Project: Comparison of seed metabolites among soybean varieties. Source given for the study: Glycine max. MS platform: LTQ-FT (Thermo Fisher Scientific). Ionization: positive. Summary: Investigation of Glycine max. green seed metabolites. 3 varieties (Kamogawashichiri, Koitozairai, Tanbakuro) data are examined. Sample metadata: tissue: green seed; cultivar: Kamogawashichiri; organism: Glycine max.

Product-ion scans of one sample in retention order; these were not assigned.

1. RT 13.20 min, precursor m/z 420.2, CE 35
126.9 13
145.5 7
149.1 6
150.0 5
156.0 16
161.9 8
182.3 7
222.4 10
256.8 7
263.3 5
271.3 11
272.2 13
274.8 5
276.1 6
286.3 6
288.3 5
292.9 12
314.0 24
323.2 7
340.1 10
343.4 6
352.1 7
358.5 37
359.2 19
360.2 8
368.4 9
372.2 6
377.3 6
384.3 80
385.3 10
398.8 7
400.6 10
401.3 17
402.2 100
403.1 39
411.3 28

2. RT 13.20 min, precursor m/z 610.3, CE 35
174.2 3
195.2 16
224.3 2
236.2 8
365.2 12
366.3 8
367.6 2
368.3 11
369.3 3
380.3 2
395.3 3
396.4 8
397.3 95
398.3 19
399.4 3
404.1 3
413.4 2
434.3 4
436.2 17
437.3 4
448.2 100
449.2 25
450.3 5
577.4 23
578.3 8
591.3 2
592.4 3

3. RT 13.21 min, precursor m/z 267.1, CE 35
87.1 15
105.1 70
136.1 2
202.1 3
238.2 3
240.1 4
249.1 100
250.2 18
258.1 2

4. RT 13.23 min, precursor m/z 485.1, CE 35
146.1 13
305.0 7
323.1 100

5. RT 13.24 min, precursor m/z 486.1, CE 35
146.1 9
305.1 5
323.1 100
324.1 10

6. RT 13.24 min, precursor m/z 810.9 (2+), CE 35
308.3 3
421.4 2
626.3 2
666.2 18
666.9 3
671.5 2
680.1 57
681.0 17
722.6 18
723.7 4
727.8 8
736.7 100
737.7 13
780.5 3
788.2 16
789.1 5
793.2 8
794.7 3
994.6 5
995.5 2
1065.6 8
1066.7 5
1164.6 21
1165.6 13
1166.8 3
1221.7 8
1222.6 4
1223.8 4

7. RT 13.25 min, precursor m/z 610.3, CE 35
174.3 3
192.2 2
195.2 17
224.3 2
236.2 9
348.2 3
365.3 11
366.3 5
368.2 11
380.3 2
397.3 100
398.3 20
399.3 3
436.3 11
437.4 3
448.2 89
449.3 24
450.3 4
577.3 25
578.3 8
579.3 2
592.3 3

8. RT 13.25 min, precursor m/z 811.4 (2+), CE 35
308.2 2
538.3 2
665.8 7
666.6 7
680.1 53
681.1 10
722.6 13
723.6 3
727.6 5
736.6 100
737.6 22
788.1 13
789.0 3
793.4 5
794.0 4
994.5 5
1065.5 7
1066.6 3
1164.6 15
1165.6 10
1166.7 4
1221.6 7
1222.7 4
1223.6 2
1358.7 2

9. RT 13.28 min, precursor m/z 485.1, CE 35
146.1 13
305.0 7
323.1 100

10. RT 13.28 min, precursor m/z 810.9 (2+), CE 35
308.3 3
421.2 2
657.6 4
666.2 19
667.1 8
680.1 66
681.1 14
682.9 2
722.8 14
723.6 5
727.5 9
728.5 3
736.6 100
737.4 18
738.0 2
780.3 2
788.2 19
789.2 9
793.2 13
794.1 3
994.6 6
1065.6 9
1066.6 5
1137.9 2
1164.6 25
1165.7 10
1166.6 4
1221.6 9
1222.7 6
1223.8 3
1224.7 4
1358.7 3

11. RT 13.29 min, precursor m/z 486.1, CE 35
146.2 10
305.0 5
323.1 100
324.2 13

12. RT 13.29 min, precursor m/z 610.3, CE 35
174.1 3
195.2 18
224.3 5
236.2 8
237.2 2
336.3 3
337.3 2
365.3 13
366.4 4
368.3 10
369.2 4
395.3 4
397.2 96
398.4 25
399.4 2
434.3 2
436.2 15
437.2 3
448.2 100
449.3 26
450.4 3
577.3 25
578.4 9
591.4 3
592.4 3

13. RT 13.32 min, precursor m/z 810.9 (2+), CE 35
308.3 3
396.4 3
439.4 4
538.5 3
609.5 3
658.3 3
666.1 28
667.3 9
671.1 4
680.2 96
681.1 23
691.1 3
722.6 23
723.6 6
727.8 14
728.7 4
736.4 87
737.1 100
738.2 6
780.7 3
788.2 23
789.1 5
792.8 7
793.5 10
794.3 6
795.3 3
994.6 9
995.6 4
1065.6 13
1066.6 9
1164.6 33
1165.6 18
1166.6 9
1221.7 13
1222.8 10
1223.6 4

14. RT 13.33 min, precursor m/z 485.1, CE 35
146.2 13
304.9 6
323.0 100
324.1 3

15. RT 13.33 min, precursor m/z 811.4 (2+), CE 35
308.3 4
439.3 2
456.3 2
666.2 15
667.1 5
672.1 2
680.1 58
681.1 8
722.7 14
723.7 4
727.8 5
728.5 4
736.7 100
737.6 19
738.6 3
787.9 9
788.7 8
793.4 9
794.6 3
994.5 5
1065.6 8
1066.7 4
1164.6 19
1165.6 12
1166.6 4
1221.6 7
1222.6 7
1223.6 2

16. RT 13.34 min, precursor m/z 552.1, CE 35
231.2 10
306.1 12
317.2 8
324.2 10
334.1 100
335.1 11
423.1 55
424.1 8
438.1 2
534.3 12
535.3 3

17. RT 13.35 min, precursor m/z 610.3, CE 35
174.3 2
192.3 3
195.1 15
236.1 9
336.4 3
348.3 2
365.2 12
366.3 5
368.2 8
369.3 3
395.4 3
397.3 100
398.3 27
434.3 3
436.2 14
437.3 3
448.3 90
449.3 21
450.3 5
577.4 20
578.4 8
591.4 3
592.3 3
593.4 2

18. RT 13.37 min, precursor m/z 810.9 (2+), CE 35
308.2 2
538.4 2
665.9 12
666.8 8
679.8 34
680.6 38
681.6 4
722.4 10
723.1 8
728.0 5
736.6 100
737.7 19
787.9 9
788.6 10
793.4 8
794.1 5
994.5 5
995.5 3
1065.6 8
1066.5 4
1164.6 16
1165.5 12
1166.7 4
1221.6 9
1222.7 5

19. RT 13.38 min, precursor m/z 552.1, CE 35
210.2 3
231.2 8
306.1 19
307.1 2
317.2 3
324.3 23
325.3 3
334.0 100
335.0 16
405.3 3
423.1 65
424.3 9
438.4 5
500.2 3
534.1 7
535.2 5

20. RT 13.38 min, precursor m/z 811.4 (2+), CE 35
308.3 3
421.3 3
538.3 2
666.1 13
667.1 5
680.1 52
681.1 14
722.5 15
723.6 3
727.8 5
736.6 100
737.6 22
788.1 14
789.2 6
792.8 4
793.7 6
994.5 7
1065.5 11
1066.5 4
1164.6 17
1165.6 12
1166.7 4
1221.6 9
1222.6 5
1223.7 2
1358.7 2

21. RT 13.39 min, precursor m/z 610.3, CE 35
174.2 2
192.2 2
195.2 19
196.2 3
224.1 3
236.2 8
365.4 10
366.3 4
368.2 12
369.3 4
380.2 2
395.3 3
397.2 100
398.3 23
399.3 4
413.3 2
434.2 3
436.2 14
437.4 3
448.3 93
449.3 24
450.3 4
577.3 22
578.3 7
591.2 4
592.3 2

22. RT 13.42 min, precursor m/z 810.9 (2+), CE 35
308.3 4
439.2 3
509.4 2
538.5 4
555.4 2
609.3 3
657.9 3
666.1 27
667.1 8
671.5 6
680.1 94
681.1 16
722.7 26
723.6 8
727.7 10
728.6 5
736.4 98
737.2 100
780.7 4
788.1 24
789.0 4
793.0 6
793.6 9
994.5 9
995.6 3
1065.5 15
1066.6 9
1067.6 2
1136.6 2
1164.6 26
1165.6 19
1166.6 6
1221.6 13
1222.6 10
1223.7 5
1358.8 2

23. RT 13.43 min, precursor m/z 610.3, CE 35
174.2 4
195.1 18
236.1 9
336.3 2
348.3 2
365.3 14
366.2 6
368.2 12
381.2 2
395.3 3
396.4 6
397.3 99
398.3 30
399.2 2
404.3 2
413.4 2
434.2 3
436.3 15
437.3 3
448.3 100
449.3 30
450.4 4
577.3 24
578.4 12
592.4 4
593.4 3

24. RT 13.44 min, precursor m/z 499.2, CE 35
146.2 3
172.2 3
301.2 18
319.2 3
337.2 100
338.3 4
385.2 4
485.8 3

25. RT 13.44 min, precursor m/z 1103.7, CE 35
339.3 9
357.2 3
485.3 14
486.3 10
487.3 3
514.4 3
536.5 4
598.3 3
607.4 7
608.5 6
632.7 3
647.4 23
648.4 7
665.3 100
666.3 38
667.5 7
745.4 5
834.4 11
835.4 7
859.4 3
873.9 3
891.9 13
892.6 10
893.6 5
988.6 4
1043.4 41
1044.5 18
1045.6 11
1074.7 3
1083.6 17
1084.5 13

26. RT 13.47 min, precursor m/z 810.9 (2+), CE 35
308.1 3
666.1 24
667.0 3
671.6 4
680.1 75
681.0 12
682.1 2
722.7 17
723.6 4
727.8 6
728.6 2
736.6 100
737.5 14
738.1 6
780.3 3
788.1 20
789.2 5
793.3 6
794.2 3
994.5 4
995.5 4
1065.4 8
1066.6 5
1164.6 20
1165.6 13
1166.7 5
1221.6 8
1222.6 8
1223.6 4

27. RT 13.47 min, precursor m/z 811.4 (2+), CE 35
308.3 3
538.4 3
665.8 10
666.6 10
671.7 2
679.9 34
680.6 39
722.6 14
723.6 3
727.5 5
728.2 7
736.6 100
737.5 27
780.6 3
788.1 13
789.1 6
792.8 2
793.6 7
994.5 5
995.4 3
1065.5 8
1066.6 7
1164.5 22
1165.5 10
1166.7 4
1221.7 8
1222.5 6
1223.3 2

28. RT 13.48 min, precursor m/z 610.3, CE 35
195.1 15
224.2 2
236.3 6
336.3 2
365.2 11
366.3 5
368.2 11
369.3 3
380.4 3
395.3 3
397.2 100
398.3 23
399.4 2
413.3 2
434.3 3
436.2 14
437.3 2
448.3 95
449.3 22
577.3 19
578.3 5
579.3 2
591.4 2
592.4 3
593.4 2

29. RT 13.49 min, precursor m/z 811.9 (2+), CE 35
308.3 2
439.4 3
538.5 2
666.1 14
667.1 4
679.8 38
680.6 27
682.1 2
722.6 14
728.1 4
736.6 100
737.6 20
788.2 18
789.0 5
793.2 6
794.1 4
994.5 3
1065.5 9
1066.6 5
1164.6 17
1165.6 8
1166.6 3
1221.6 7
1222.7 5

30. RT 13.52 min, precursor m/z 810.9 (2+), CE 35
665.8 10
666.6 11
679.8 31
680.6 26
681.6 4
722.4 6
723.0 9
727.4 3
728.2 5
736.6 100
737.6 16
780.4 2
788.2 10
789.0 2
793.1 9
794.2 4
994.4 3
995.5 3
1065.5 8
1066.6 4
1164.5 17
1165.6 10
1166.6 3
1221.7 6
1222.6 8
1223.7 2

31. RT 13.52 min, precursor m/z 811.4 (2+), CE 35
308.2 4
456.4 3
509.5 2
538.3 2
666.1 23
666.9 4
667.6 3
671.5 2
679.8 46
680.5 57
681.6 4
722.3 9
723.0 12
727.7 10
728.5 4
736.4 95
737.1 100
737.9 9
738.6 2
788.2 26
789.3 5
793.2 9
793.9 5
994.4 6
995.4 3
1065.5 12
1066.5 7
1136.6 2
1164.6 27
1165.7 15
1166.7 7
1167.7 3
1221.6 10
1222.6 6
1223.7 4
1358.8 2

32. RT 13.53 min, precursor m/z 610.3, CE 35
174.2 2
195.2 15
196.2 2
224.2 2
236.2 9
336.2 2
365.3 15
366.3 3
368.3 9
380.3 2
395.3 3
397.2 100
398.3 24
399.4 4
434.3 3
436.1 14
437.2 3
448.3 99
449.3 24
450.3 2
577.4 20
578.4 8
579.4 3
591.4 3
592.3 4
593.3 2

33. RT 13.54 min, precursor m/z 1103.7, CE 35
339.1 9
357.3 5
372.4 3
391.3 5
485.3 20
486.3 14
487.4 3
504.4 5
535.8 4
598.5 4
607.4 9
608.4 9
632.5 4
633.4 3
637.5 6
647.3 27
648.3 9
649.3 3
665.3 100
666.4 41
667.4 9
745.5 4
834.4 4
859.5 4
891.6 7
892.5 18
893.4 4
894.3 3
970.4 4
1043.5 27
1044.5 21
1045.6 3
1046.7 3
1083.5 24
1084.6 16
1085.6 5

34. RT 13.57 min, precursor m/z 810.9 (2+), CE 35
308.2 3
666.1 15
666.9 4
680.1 54
681.0 13
722.6 16
723.5 3
727.4 2
728.0 4
736.6 100
737.6 20
788.1 13
789.0 5
793.7 8
994.4 3
1065.5 10
1066.7 3
1067.6 2
1164.6 18
1165.6 10
1166.5 3
1221.6 6
1222.6 5

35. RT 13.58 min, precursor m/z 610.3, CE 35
174.2 3
195.1 18
196.1 2
224.3 3
236.2 8
336.3 2
348.2 2
365.3 11
366.4 5
368.2 9
369.4 2
381.2 2
395.3 3
396.6 11
397.3 94
398.3 24
399.4 4
413.3 2
434.1 3
436.2 17
448.2 100
449.3 26
450.3 5
577.4 25
578.3 9
591.3 2
592.4 3

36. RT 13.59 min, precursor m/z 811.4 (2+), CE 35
308.3 3
665.9 8
666.6 7
680.1 50
681.0 10
722.7 15
723.7 4
727.6 4
728.6 2
736.6 100
737.6 18
787.9 8
788.7 9
793.3 8
794.2 3
994.5 3
995.5 3
1065.5 9
1066.5 3
1164.6 17
1165.6 9
1166.7 4
1221.6 7
1222.6 5

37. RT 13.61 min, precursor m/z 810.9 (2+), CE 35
308.2 4
439.3 2
456.4 2
657.7 3
665.9 11
666.6 17
680.1 72
681.0 13
722.7 21
728.1 6
729.1 2
736.1 5
736.7 100
737.6 25
780.0 2
787.9 10
788.6 11
793.3 4
794.1 5
994.5 5
995.6 3
1065.5 9
1066.6 6
1164.5 21
1165.6 13
1166.6 4
1167.6 2
1221.7 10
1222.6 7

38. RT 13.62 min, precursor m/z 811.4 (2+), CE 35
308.3 3
665.8 8
666.5 7
680.1 49
681.2 12
722.6 14
723.7 5
727.9 4
736.7 100
737.6 22
788.1 15
789.1 6
793.4 8
994.4 5
995.5 3
1065.5 7
1066.6 3
1164.6 22
1165.6 12
1166.7 3
1221.5 6
1222.2 3
1222.9 4

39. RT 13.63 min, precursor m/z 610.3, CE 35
174.1 3
195.1 17
224.2 3
236.2 8
348.3 3
365.1 12
366.4 4
367.4 2
368.3 10
369.3 3
395.3 3
396.4 7
397.3 97
398.3 24
399.3 3
434.2 2
435.4 2
436.3 10
437.2 3
448.2 100
449.2 20
450.3 3
577.3 26
578.4 7
591.3 2
592.3 3
593.4 3

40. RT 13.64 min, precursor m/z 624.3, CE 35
211.2 2
229.2 3
247.3 4
265.1 32
321.2 2
322.2 3
324.4 2
353.1 3
363.3 4
381.4 6
382.4 2
395.2 13
408.9 2
411.3 7
413.3 51
414.4 2
426.7 13
436.5 2
443.2 2
444.6 10
497.0 2
534.2 5
535.1 3
589.3 4
593.4 17
606.6 9
607.4 100
608.4 14
